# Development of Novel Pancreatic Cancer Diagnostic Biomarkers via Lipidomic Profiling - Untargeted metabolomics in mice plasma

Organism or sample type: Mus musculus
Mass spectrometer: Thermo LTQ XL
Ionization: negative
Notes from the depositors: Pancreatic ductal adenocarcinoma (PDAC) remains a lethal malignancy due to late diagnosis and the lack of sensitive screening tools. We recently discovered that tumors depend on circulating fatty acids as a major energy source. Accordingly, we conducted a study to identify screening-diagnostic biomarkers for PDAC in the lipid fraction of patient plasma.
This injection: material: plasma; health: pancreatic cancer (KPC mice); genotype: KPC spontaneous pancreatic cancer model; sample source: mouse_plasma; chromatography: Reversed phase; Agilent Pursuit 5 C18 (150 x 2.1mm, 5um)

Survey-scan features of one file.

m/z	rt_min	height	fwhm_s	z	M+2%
187.0	12.49	2.3e4	30	-	-
129.0	12.60	2.0e4	10	-	-
695.6	12.72	3.8e4	10	-	-
694.6	12.77	7.9e4	13	-	-
684.6	12.77	3.2e4	8	-	-
271.2	13.04	1.9e4	10	-	-
243.2	13.04	1.9e4	11	-	-
452.9	13.06	2.3e4	11	-	-
187.0	13.23	1.9e4	29	-	-
138.0	13.24	1.8e4	5	-	-
173.1	13.37	2.6e4	22	-	-
271.2	13.37	2.3e4	14	-	-
115.6	13.48	2.2e4	9	-	-
271.2	13.63	2.2e4	31	-	-
243.2	13.63	2.1e4	42	-	-
187.0	13.73	1.7e4	8	-	-
243.2	13.93	2.1e4	10	-	-
452.9	13.93	2.0e4	11	-	-
257.2	14.10	2.7e4	122	-	-
627.6	14.16	9.5e4	16	1	-
299.3	14.16	2.8e4	109	-	-
229.2	14.19	2.0e4	6	-	-
452.9	14.25	2.4e4	7	-	-
229.2	14.33	2.5e4	4	-	-
229.2	14.45	2.3e4	18	-	-
115.6	14.54	2.7e4	12	-	-
243.2	14.56	2.2e4	15	-	-
243.2	14.73	2.2e4	8	-	-
187.0	14.78	2.0e4	4	-	-
452.9	14.87	2.0e4	6	-	-
243.0	14.98	2.8e4	38	-	-
257.2	14.98	2.3e4	9	-	-
187.0	15.07	2.0e4	6	-	-
115.6	15.09	2.4e4	11	-	-
243.0	15.54	2.2e4	18	-	-
187.0	15.54	2.2e4	11	-	-
173.1	15.70	3.0e4	16	-	-
257.2	15.70	2.8e4	38	-	-
173.1	15.93	2.4e4	5	-	-
138.0	15.93	1.9e4	6	-	-
187.0	16.04	2.0e4	6	-	-
173.1	16.29	2.6e4	36	-	-
187.0	16.32	2.5e4	24	-	-
242.9	16.36	2.4e4	48	-	-
105.0	16.37	2.4e4	52	-	-
157.0	16.83	5.3e4	404	-	-
285.2	16.83	2.6e4	7	-	-
105.0	16.83	2.5e4	28	-	-
139.0	17.12	1.2e5	34	-	-
97.0	17.17	3.5e4	31	-	-
219.0	17.33	3.0e4	15	-	-
306.9	17.45	6.4e4	51	-	-
141.0	17.45	3.7e4	34	-	-
238.9	17.49	7.8e4	105	-	-
113.0	17.55	1.6e6	17	-	-
249.0	17.55	9.7e5	17	-	-
316.9	17.55	6.1e5	15	-	-
181.0	17.55	5.1e5	16	-	-
155.0	17.55	3.3e5	14	-	-
129.0	17.55	1.0e5	16	-	-
452.9	17.55	9.5e4	13	-	-
384.9	17.56	2.3e5	16	-	-
378.9	17.59	1.2e5	14	-	-
295.0	17.61	9.4e4	13	-	-
310.9	17.62	1.7e5	19	-	-
242.9	17.64	3.8e5	20	-	-
227.0	17.64	2.0e5	14	-	-
159.0	17.65	3.4e5	8	-	-
175.0	17.73	1.4e6	15	-	-
159.0	17.73	4.2e5	7	1	-
304.9	17.73	3.3e5	7	-	-
161.0	17.73	2.6e5	11	-	-
288.9	17.73	2.4e5	7	-	-
189.0	17.73	2.4e5	11	-	-
262.9	17.73	9.6e4	7	-	-
173.0	17.73	7.4e4	21	-	-
147.0	17.73	5.7e4	11	-	-
131.0	17.73	5.5e4	4	-	-
164.9	17.75	1.2e5	18	-	-
145.0	17.75	6.6e4	5	-	-
139.0	17.78	5.6e4	34	-	-
147.0	18.31	2.5e4	9	-	-
147.0	18.65	2.8e4	17	-	-
147.0	18.89	2.7e4	9	-	-
378.9	18.99	3.1e4	9	-	-
378.9	19.30	3.6e4	30	-	-
184.9	19.30	3.0e4	17	-	-
130.0	19.34	2.6e4	9	-	-
378.9	19.84	3.1e4	9	-	-
